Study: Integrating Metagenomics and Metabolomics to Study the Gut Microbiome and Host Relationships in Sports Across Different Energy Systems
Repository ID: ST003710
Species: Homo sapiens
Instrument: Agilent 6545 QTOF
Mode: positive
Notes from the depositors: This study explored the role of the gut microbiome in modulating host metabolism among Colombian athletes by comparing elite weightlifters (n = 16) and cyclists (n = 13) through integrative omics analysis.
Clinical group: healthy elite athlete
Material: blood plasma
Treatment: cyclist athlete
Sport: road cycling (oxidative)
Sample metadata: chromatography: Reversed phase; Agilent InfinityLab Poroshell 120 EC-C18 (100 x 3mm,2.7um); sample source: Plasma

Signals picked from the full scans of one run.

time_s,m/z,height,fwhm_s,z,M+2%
32,214.918,4.3e5,4,-,-
32,67.998,3.4e4,3,-,-
32,58.998,1.5e4,3,-,-
32,56.965,1.3e4,3,-,-
34,90.977,1.6e4,6,-,-
34,191.077,1.4e4,3,-,-
35,112.896,8.7e4,4,-,-
35,280.093,1.0e4,3,-,-
36,104.107,5.3e4,4,-,-
36,403.008,3.6e4,4,-,-
36,418.982,2.7e4,4,-,-
36,476.940,1.7e4,4,-,-
36,460.967,1.4e4,4,-,-
36,140.069,1.2e4,4,-,-
37,162.113,2.4e5,4,1,-
37,118.087,1.3e5,4,1,-
37,359.044,8.6e4,4,-,-
37,353.036,8.0e4,4,1,9
37,381.026,4.9e4,4,1,-
37,375.018,4.7e4,4,1,-
37,102.092,2.6e4,3,1,-
37,103.039,2.4e4,4,-,-
37,673.117,2.3e4,3,-,-
37,689.090,1.3e4,3,-,-
37,369.010,1.0e4,4,-,-
38,315.081,9.3e5,6,1,2
38,204.124,1.8e5,3,1,-
38,337.063,1.6e5,4,1,3
38,629.153,7.5e4,4,1,6
38,331.053,5.2e4,6,1,-
38,651.135,3.6e4,4,1,-
38,144.102,3.2e4,4,1,-
38,645.126,2.2e4,4,1,13
38,182.043,2.2e4,5,1,-
38,85.029,1.8e4,4,-,-
38,667.108,1.8e4,4,-,-
38,943.226,1.6e4,3,1,15
38,257.075,1.6e4,6,1,-
38,145.050,1.3e4,3,-,-
39,229.155,1.7e4,5,-,-
39,169.036,1.2e4,4,-,-
40,160.061,1.2e6,12,1,1
40,132.066,7.4e5,11,1,1
40,293.099,6.1e5,11,1,2
40,114.055,2.9e5,10,1,-
40,247.093,1.1e5,10,1,2
40,86.060,5.9e4,10,-,-
40,952.172,2.2e4,5,1,14
40,74.060,1.9e4,10,-,-
40,101.047,1.7e4,10,-,-
40,56.050,1.4e4,12,-,-
40,623.136,1.1e4,7,1,11
40,660.082,1.0e4,6,1,13
41,930.191,5.1e4,8,1,14
41,102.055,3.9e4,12,-,-
42,638.100,2.8e4,9,-,-
43,317.056,1.1e4,18,-,-
47,204.124,1.6e5,3,1,-
47,169.036,1.3e5,3,-,-
47,346.010,2.9e4,5,1,-
47,144.102,2.6e4,3,-,-
47,152.009,2.3e4,3,-,-
47,126.030,2.2e4,3,-,-
47,141.041,2.1e4,3,-,-
47,137.046,1.9e4,3,-,-
47,302.020,1.9e4,25,1,4
47,145.050,1.2e4,4,-,-
47,85.029,1.0e4,3,-,-
48,133.008,1.1e4,5,-,-
48,114.997,1.1e4,5,-,-
49,136.076,1.2e5,5,1,-
49,123.044,8.8e4,5,1,-
49,119.049,6.0e4,4,1,-
49,147.044,1.8e4,3,-,-
49,95.049,1.6e4,3,1,-
49,121.065,1.1e4,5,-,-
50,165.055,1.7e4,5,-,-
50,77.039,1.5e4,5,-,-
55,153.066,1.2e4,6,1,-
57,229.155,3.3e4,6,1,2
59,218.139,1.9e4,6,1,-
81,100.076,1.3e4,5,-,-
82,118.065,1.0e4,7,-,-
83,120.081,5.7e5,6,1,-
83,103.054,2.3e5,6,1,1
83,77.039,5.6e4,6,1,-
83,107.049,1.8e4,7,1,-
83,166.086,1.3e4,7,1,-
83,119.073,1.1e4,6,-,-
119,126.092,1.5e4,7,1,-
120,923.013,2.1e4,556,1,-
131,922.010,1.1e5,554,-,-
147,188.071,4.7e5,5,1,1
147,146.060,2.5e5,5,1,1
147,118.065,1.9e5,5,1,-
147,144.081,1.7e5,5,1,-
147,143.073,7.3e4,5,-,-
147,132.081,7.2e4,5,1,-
147,205.097,5.9e4,5,1,2
147,159.092,5.9e4,5,1,-
147,170.060,5.4e4,5,1,-
147,117.057,4.6e4,5,-,-
147,115.054,4.6e4,5,1,-
147,142.065,4.4e4,5,-,-
147,130.065,3.8e4,5,-,-
147,118.086,2.5e4,6,1,-
147,117.070,2.0e4,5,-,-
147,160.076,1.5e4,5,1,-
177,144.081,2.9e4,5,1,13
178,188.071,1.4e5,5,1,1
178,146.060,4.9e4,5,1,-
178,118.065,3.2e4,5,1,-
178,247.144,1.7e4,5,1,-
178,143.073,1.2e4,5,-,-
186,78.997,1.4e4,375,-,-
194,105.034,2.4e4,4,1,-
194,77.039,1.6e4,4,-,-
194,246.170,1.0e4,4,1,-
195,585.375,1.2e4,9,1,9
200,130.050,5.5e4,5,1,-
201,287.101,2.2e4,5,1,-
220,280.155,1.4e4,4,1,-
244,319.166,1.5e4,4,1,-
267,88.932,2.0e4,21,-,-
267,81.938,1.8e4,20,-,-
267,260.186,1.3e4,3,1,-
268,72.937,1.1e5,23,1,1
268,105.935,1.5e4,23,-,-
269,90.948,2.9e4,21,-,-
270,99.948,6.1e4,20,-,-
273,73.945,1.7e4,23,-,-
275,304.212,3.5e4,3,1,-
277,130.065,1.1e4,4,-,-
284,304.212,1.5e4,4,1,-
317,130.065,1.9e4,4,1,-
320,98.984,3.1e4,12,-,-
322,601.266,1.0e4,4,1,-
326,286.202,3.0e4,5,1,-
331,585.272,3.0e5,4,1,8
331,300.146,1.1e4,4,1,-
334,286.202,2.0e4,5,1,-
354,286.202,1.0e4,4,-,-
378,310.202,3.1e4,4,1,-
379,363.217,6.3e4,4,1,-
380,288.217,1.0e5,4,1,-
381,332.243,3.7e4,4,1,-
387,332.244,1.7e4,4,1,-
420,271.206,1.4e4,4,1,-
435,314.233,8.4e4,4,1,3
449,314.233,6.1e4,4,1,-
451,181.086,4.0e4,5,1,-
452,829.824,1.8e4,9,-,-
452,829.573,1.4e4,8,2,-
452,948.082,1.3e4,11,-,-
452,948.369,1.1e4,10,-,-
452,737.622,1.0e4,9,-,-
453,829.699,1.7e4,9,-,-
453,948.225,1.3e4,10,1,-
455,585.272,7.4e5,4,1,8
455,568.244,1.2e4,4,1,-
467,328.249,1.8e4,5,1,-
469,585.271,1.3e4,4,1,-
472,316.249,2.5e5,4,1,2
472,257.175,1.5e4,4,-,-
482,158.154,3.7e4,5,1,-
491,512.336,2.2e4,8,-,-
501,416.317,1.2e4,5,1,6
512,342.264,6.5e4,4,1,2
513,240.233,3.1e4,4,1,-
513,343.296,1.9e4,5,1,-
514,463.216,1.6e4,4,1,33
514,201.047,1.4e4,4,-,-
515,1093.432,1.6e4,8,-,-
515,986.057,1.1e4,9,3,-
516,1093.181,1.8e4,7,2,-
516,1093.307,1.7e4,7,1,-
516,1093.055,1.6e4,7,2,-
517,583.255,1.6e4,4,1,-
518,979.723,5.9e4,8,1,-
518,979.612,4.5e4,8,3,-
518,979.501,2.5e4,9,3,-
518,881.954,1.3e4,8,-,-
518,882.053,1.2e4,7,-,-
518,386.290,1.1e4,4,1,-
518,881.852,1.1e4,8,-,-
518,980.058,4.8e4,9,1,-
518,1085.678,1.8e4,8,-,-
518,979.389,1.2e4,8,2,-
519,1086.055,9.0e4,9,-,-
519,1086.180,8.7e4,8,-,-
519,1085.930,6.5e4,8,2,-
519,1086.556,4.3e4,10,-,-
519,1085.804,4.1e4,8,2,-
519,965.496,3.5e4,8,-,-
519,1086.681,3.0e4,9,-,-
519,965.829,2.7e4,8,-,-
519,965.383,2.4e4,8,3,-
519,965.272,1.6e4,7,3,-
521,288.290,1.5e5,5,1,3
521,1073.424,1.3e4,9,-,-
521,1073.298,1.0e4,9,2,-
522,1073.549,1.5e4,7,-,-
523,342.265,1.7e4,5,-,-
527,1087.312,2.7e4,9,1,-
527,1087.060,2.0e4,10,2,-
527,1087.813,1.1e4,8,-,-
528,149.023,7.7e4,5,1,-
528,1087.186,2.7e4,8,1,-
528,1086.935,1.6e4,12,2,-
528,1087.688,1.6e4,9,-,-
528,121.029,1.2e4,5,1,-
529,1071.180,1.7e4,9,1,-
529,1071.305,1.6e4,9,1,-
529,1071.430,1.6e4,8,1,-
529,1071.054,1.4e4,8,2,-
531,456.333,1.3e4,4,1,-
532,342.265,2.7e4,4,1,-
532,414.301,2.1e4,5,1,-
535,288.291,8.7e5,4,1,2
535,106.086,2.0e4,4,-,-
535,289.326,1.6e4,4,-,-
536,244.264,1.0e4,4,-,-
547,368.280,9.3e4,4,1,-
547,414.301,1.4e4,4,1,-
548,228.269,1.7e4,5,1,-
549,289.326,1.1e4,5,-,-
550,288.291,8.0e5,4,1,2
550,270.280,1.3e4,4,-,-
551,230.248,4.1e4,5,1,-
553,344.280,1.4e5,4,1,3
553,209.118,2.7e4,5,1,-
553,244.264,1.3e4,4,1,-
555,332.317,1.2e4,4,1,-
558,98.984,5.0e4,6,-,-
562,368.281,2.5e4,4,1,-
562,458.348,1.5e4,4,1,-
565,1087.130,1.2e4,7,-,-
566,1087.191,1.3e4,8,1,6
566,1087.251,1.2e4,9,1,-
566,1087.378,1.1e4,7,1,-
566,1087.316,1.1e4,8,1,13
567,1079.188,1.3e4,8,1,-
567,1079.251,1.3e4,8,1,-
567,1079.125,1.2e4,8,1,-
567,286.275,1.1e4,4,-,-
567,1079.061,1.0e4,8,1,-
568,1079.313,1.0e4,9,1,-
581,583.254,1.0e4,8,1,-
582,370.296,1.8e4,5,1,-
588,623.344,2.3e4,4,1,10
588,394.295,1.3e4,4,1,-
589,370.296,1.3e5,4,1,3
596,316.321,4.5e4,9,1,-
596,371.327,1.0e4,5,1,-
598,415.212,3.8e5,4,1,4
598,119.085,2.0e5,4,1,-
598,437.194,7.0e4,4,1,4
598,135.080,6.4e4,4,1,-
598,453.168,4.3e4,4,1,10
598,281.139,3.7e4,4,1,2
598,107.085,2.7e4,4,-,-
598,468.309,1.4e4,4,1,-
598,432.238,1.4e4,4,1,-
600,251.128,2.6e4,4,1,-
602,316.322,9.9e4,4,1,3
604,288.254,1.3e4,4,1,-
606,264.269,2.9e4,5,1,-
606,380.257,1.6e4,5,1,-
608,270.316,5.8e4,5,1,2
610,370.296,2.0e4,4,1,-
611,396.312,2.2e4,4,1,-
612,299.139,1.6e4,4,1,-
612,585.271,1.1e4,4,1,10
613,415.211,1.1e4,5,1,-
614,468.309,1.0e5,4,1,5
615,316.322,5.3e5,4,1,2
615,317.359,1.0e4,4,-,-
623,518.325,5.5e4,5,1,5
623,494.325,3.7e4,4,1,-
627,316.322,3.9e5,5,1,2
627,542.325,3.9e4,4,1,7
628,149.060,2.1e4,5,1,-
628,337.105,1.5e4,4,1,-
628,105.033,1.1e4,5,-,-
630,372.311,4.3e4,4,1,4
630,512.336,2.9e4,4,1,-
631,518.325,2.7e4,4,1,-
631,509.336,1.1e4,4,1,-
632,357.279,1.2e4,4,1,-
635,304.301,1.1e5,6,1,3
638,494.325,3.1e5,4,1,4
638,516.307,1.6e4,4,1,-
638,585.270,1.0e4,5,1,-
639,482.325,1.6e4,5,1,-
640,223.064,1.1e4,4,1,18
650,478.293,2.0e4,4,1,-
650,337.274,1.6e4,4,1,-
653,521.389,3.5e4,6,-,-
653,526.293,1.4e4,4,1,-
654,520.343,1.3e6,4,1,6
654,184.074,1.9e5,5,1,1
654,542.323,8.6e4,4,1,-
654,1039.674,5.6e4,4,1,-
654,398.327,3.1e4,8,1,4
654,558.296,2.9e4,4,1,14
654,125.000,1.7e4,5,-,-
654,502.293,1.6e4,5,1,-
654,1061.655,1.2e4,4,-,-
654,1063.633,1.2e4,4,-,-
654,361.275,1.2e4,4,1,5
654,619.258,1.2e4,4,1,15
655,104.107,1.4e4,6,1,-
655,603.294,1.1e4,5,1,13
656,482.325,1.6e5,4,1,5
656,568.341,1.0e5,5,1,6
656,504.306,1.2e4,4,1,-
657,544.341,3.7e5,4,1,6
657,566.322,2.5e4,4,1,-
664,478.294,1.8e5,4,1,5
664,526.294,1.1e5,4,1,6
664,337.274,2.2e4,5,1,-
666,502.293,1.2e5,4,1,-
666,590.321,1.5e4,4,1,-
666,361.274,1.3e4,4,1,-
667,568.341,4.5e5,5,1,6
667,542.323,8.5e4,7,1,-
667,558.296,2.5e4,7,1,-
667,1021.626,1.5e4,4,-,-
667,619.258,1.2e4,7,1,10
667,791.987,1.0e4,4,2,-
668,521.346,1.3e6,5,1,3
668,1039.677,1.1e6,4,1,19
668,1087.673,1.4e5,5,1,22
668,184.074,1.0e5,5,1,-
668,1061.656,4.4e4,5,1,-
668,502.329,2.6e4,7,1,7
668,1066.129,1.9e4,4,2,-
668,1092.587,1.8e4,5,1,30
668,1050.657,1.5e4,4,2,-
668,547.299,1.4e4,4,2,-
668,806.966,1.2e4,4,2,-
668,546.796,1.1e4,4,1,49
669,1063.675,4.2e5,3,1,19
669,104.107,7.4e4,7,1,-
669,1078.632,2.0e4,4,2,-
669,1063.159,1.0e4,4,-,-
670,544.343,1.3e6,4,1,7
670,1085.656,2.3e4,4,1,-
671,566.323,5.1e4,5,1,-
671,582.296,1.4e4,4,1,11
675,424.343,2.0e5,5,1,4
675,448.343,1.9e4,4,1,-
677,570.355,1.5e4,4,1,-
679,298.348,1.7e5,6,1,2
679,313.274,1.3e4,4,1,-
679,454.294,1.2e4,4,-,-
680,508.340,1.9e4,6,1,5
683,497.345,8.2e5,5,1,2
683,184.074,4.2e5,5,1,1
683,991.675,3.4e5,4,1,15
683,518.323,1.2e5,5,1,-
683,1013.655,4.6e4,4,1,-
683,125.000,3.7e4,5,-,-
683,534.296,3.2e4,5,1,13
683,104.107,2.2e4,5,-,-
683,478.330,1.7e4,5,1,7
683,595.258,1.4e4,6,1,15
683,1044.585,1.4e4,5,1,20
683,755.987,1.1e4,5,2,-
683,1018.631,1.1e4,3,-,-
683,1080.563,1.0e4,5,1,53
684,1015.636,1.9e4,5,1,20
684,98.984,1.3e4,6,-,-
685,496.343,1.3e6,6,-,-
687,546.356,6.6e4,5,1,6
689,570.356,1.0e5,4,1,6
690,431.316,1.5e4,5,1,-
691,332.332,1.0e4,7,1,-
695,454.294,9.8e4,5,1,5
696,235.170,1.6e4,4,1,-
696,313.274,1.5e4,10,1,-
700,991.680,1.5e6,5,1,32
700,497.348,1.5e6,7,1,5
700,496.458,4.2e5,5,-,-
700,184.074,1.9e5,5,1,1
700,104.107,1.0e5,7,1,-
700,478.330,4.8e4,5,1,4
700,1018.129,3.2e4,5,2,-
700,770.965,1.7e4,5,2,-
700,771.966,1.7e4,5,2,-
700,125.000,1.6e4,5,-,-
700,523.299,1.5e4,6,2,-
700,258.110,1.4e4,5,1,-
700,522.797,1.4e4,6,1,60
700,1029.629,1.1e4,6,1,33
700,770.465,1.0e4,6,-,-
701,546.357,2.0e5,5,1,6
701,1041.690,9.7e4,4,1,19
701,498.391,4.2e4,6,-,-
701,524.300,1.5e4,6,2,-
